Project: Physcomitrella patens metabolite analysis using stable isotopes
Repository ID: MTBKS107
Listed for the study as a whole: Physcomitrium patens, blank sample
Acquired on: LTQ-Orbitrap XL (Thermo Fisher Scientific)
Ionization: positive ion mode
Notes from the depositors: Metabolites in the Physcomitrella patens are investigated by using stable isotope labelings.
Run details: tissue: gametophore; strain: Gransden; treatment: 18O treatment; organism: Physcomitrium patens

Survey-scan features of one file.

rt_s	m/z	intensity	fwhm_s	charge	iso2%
397	682.223	1.6e5	9	-	-
399	717.260	3.3e5	9	1	6
399	700.233	1.6e5	15	1	-
402	522.203	1.7e6	12	1	5
402	864.319	4.5e5	11	1	14
402	1009.346	2.5e5	15	1	-
402	1188.426	1.6e5	14	1	22
404	829.282	2.1e6	15	1	14
406	846.309	1.4e6	15	1	14
406	649.219	1.3e6	12	1	10
406	246.091	4.8e5	21	1	-
409	684.256	8.8e5	23	1	10
409	242.087	6.1e5	17	1	-
409	231.613	2.9e5	10	2	-
409	224.077	1.7e5	17	1	-
412	236.149	4.8e5	12	-	-
414	217.106	4.7e6	11	2	-
414	1008.362	1.1e6	10	1	18
414	433.204	7.0e5	11	1	4
414	712.270	4.8e5	7	-	-
414	206.102	2.0e5	11	-	-
414	631.243	1.9e5	10	-	-
416	991.335	1.9e6	9	1	18
416	811.272	9.5e5	9	1	12
416	101.060	6.7e5	9	-	-
416	137.081	3.4e5	9	-	-
419	230.096	2.1e6	8	1	3
419	1153.389	1.1e6	8	1	23
419	174.087	9.1e5	11	-	-
419	405.162	8.3e5	8	1	-
419	140.082	4.0e5	6	-	-
419	320.145	3.9e5	6	-	-
419	973.325	3.9e5	8	1	14
419	1315.441	3.7e5	11	1	27
419	1170.415	3.2e5	8	1	22
419	1135.378	1.8e5	11	1	22
419	268.086	1.7e5	6	-	-
419	217.118	1.7e5	6	-	-
419	229.088	1.6e5	6	-	-
419	386.148	1.6e5	6	-	-
420	256.082	5.4e6	8	1	2
420	177.039	4.2e6	6	1	2
420	356.119	2.9e6	11	1	3
420	339.092	2.7e6	8	1	3
420	281.627	2.3e6	8	2	-
420	291.130	1.3e6	8	1	-
420	305.146	7.8e5	8	-	-
420	501.145	6.6e5	8	-	-
420	277.103	6.5e5	8	-	-
420	124.039	4.0e5	8	-	-
420	694.204	4.0e5	6	-	-
420	518.172	3.7e5	11	1	-
420	332.562	2.3e5	8	-	-
420	663.198	2.2e5	8	-	-
420	664.117	2.1e5	8	-	-
420	141.018	2.0e5	6	-	-
420	434.188	1.8e5	8	1	-
420	534.204	1.6e5	6	-	-
422	278.573	3.5e5	8	1	-
422	476.126	2.3e5	8	2	-
425	118.086	7.8e6	7	-	-
425	307.083	1.7e6	11	2	-
425	456.171	5.8e5	9	1	-
425	308.085	4.7e5	11	2	-
425	321.962	4.3e5	11	-	-
425	293.008	2.2e5	21	1	-
429	118.086	4.9e6	7	-	-
432	406.146	1.8e5	14	1	-
436	360.150	4.4e5	37	1	4
447	202.180	2.3e5	11	-	-
447	391.284	1.8e5	869	-	-
463	172.977	2.2e5	18	1	-
475	118.086	2.2e5	21	-	-
480	118.086	2.9e5	8	1	-
483	118.086	3.5e5	10	1	-
488	118.086	3.5e5	13	1	-
541	256.082	1.6e5	21	1	2
549	210.061	2.2e5	19	1	2
589	356.119	1.6e6	10	1	4
589	177.039	1.5e6	10	-	-
589	339.092	9.4e5	10	1	3
589	291.130	2.2e5	7	-	-
589	694.204	2.2e5	7	-	-
592	281.627	7.1e5	10	-	-
592	238.074	6.2e5	10	1	8
592	501.145	2.5e5	10	1	-
592	150.058	2.4e5	10	-	-
592	518.172	2.2e5	12	1	-
592	1153.388	2.1e5	10	1	19
592	348.070	1.7e5	10	1	-
599	210.061	2.1e5	8	1	5
601	346.148	2.1e5	13	2	-
604	210.061	6.7e5	10	1	2
604	193.034	2.1e5	13	1	-
604	278.573	1.8e5	15	2	-
617	130.050	1.7e5	35	-	-
622	130.050	1.6e5	21	-	-
641	202.180	2.0e5	16	1	-
649	130.050	4.3e5	10	1	1
654	130.050	3.6e5	13	1	1
